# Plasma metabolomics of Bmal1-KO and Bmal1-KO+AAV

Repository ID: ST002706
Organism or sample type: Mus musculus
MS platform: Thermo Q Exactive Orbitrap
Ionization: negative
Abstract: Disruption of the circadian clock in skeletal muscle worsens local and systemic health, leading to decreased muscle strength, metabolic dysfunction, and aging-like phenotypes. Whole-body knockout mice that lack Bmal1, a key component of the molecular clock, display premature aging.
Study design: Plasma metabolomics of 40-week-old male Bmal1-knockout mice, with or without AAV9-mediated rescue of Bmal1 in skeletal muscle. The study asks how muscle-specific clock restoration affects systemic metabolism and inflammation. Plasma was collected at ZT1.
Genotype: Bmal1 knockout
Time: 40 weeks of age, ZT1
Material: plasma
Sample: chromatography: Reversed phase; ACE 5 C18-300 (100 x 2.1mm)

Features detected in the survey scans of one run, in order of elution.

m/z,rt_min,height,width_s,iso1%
305.248,16.91,8.5e5,3,21
855.592,16.91,1.4e5,70,-
145.087,16.91,1.9e5,41,-
399.251,16.92,2.1e5,3,29
103.040,16.98,1.7e5,39,-
115.920,16.99,5.3e5,15,-
144.923,16.99,4.8e5,16,-
75.008,16.99,1.4e5,42,-
100.933,16.99,2.4e5,16,-
180.973,16.99,2.0e5,23,-
99.925,16.99,1.3e5,16,-
159.102,17.00,1.3e5,127,-
117.928,17.00,2.1e5,17,-
173.926,17.00,1.3e5,15,-
146.923,17.01,5.2e5,1,-
102.948,17.01,4.7e5,1,-
114.935,17.01,4.6e5,1,-
109.040,17.01,4.4e5,1,-
124.051,17.01,2.8e5,1,-
144.943,17.01,2.3e5,1,-
110.036,17.01,2.2e5,1,-
136.051,17.01,2.1e5,1,-
145.050,17.01,2.0e5,127,-
131.035,17.01,2.0e5,129,-
120.057,17.01,1.8e5,1,-
107.025,17.01,1.7e5,1,-
148.051,17.01,1.6e5,1,-
171.933,17.01,1.5e5,1,-
134.036,17.01,1.5e5,2,-
163.062,17.01,1.5e5,1,-
118.041,17.01,1.2e5,1,-
95.025,17.01,1.1e5,1,-
133.052,17.01,1.1e5,1,-
90.009,17.02,5.1e5,1,-
120.020,17.02,3.1e5,1,5
80.001,17.02,2.4e5,2,4
116.025,17.02,2.3e5,2,7
118.004,17.02,2.1e5,1,-
93.009,17.02,1.7e5,2,5
89.014,17.02,1.6e5,1,-
103.017,17.02,1.2e5,1,7
124.015,17.02,1.1e5,1,-
141.020,17.02,1.1e5,1,-
73.016,17.13,3.3e5,8,4
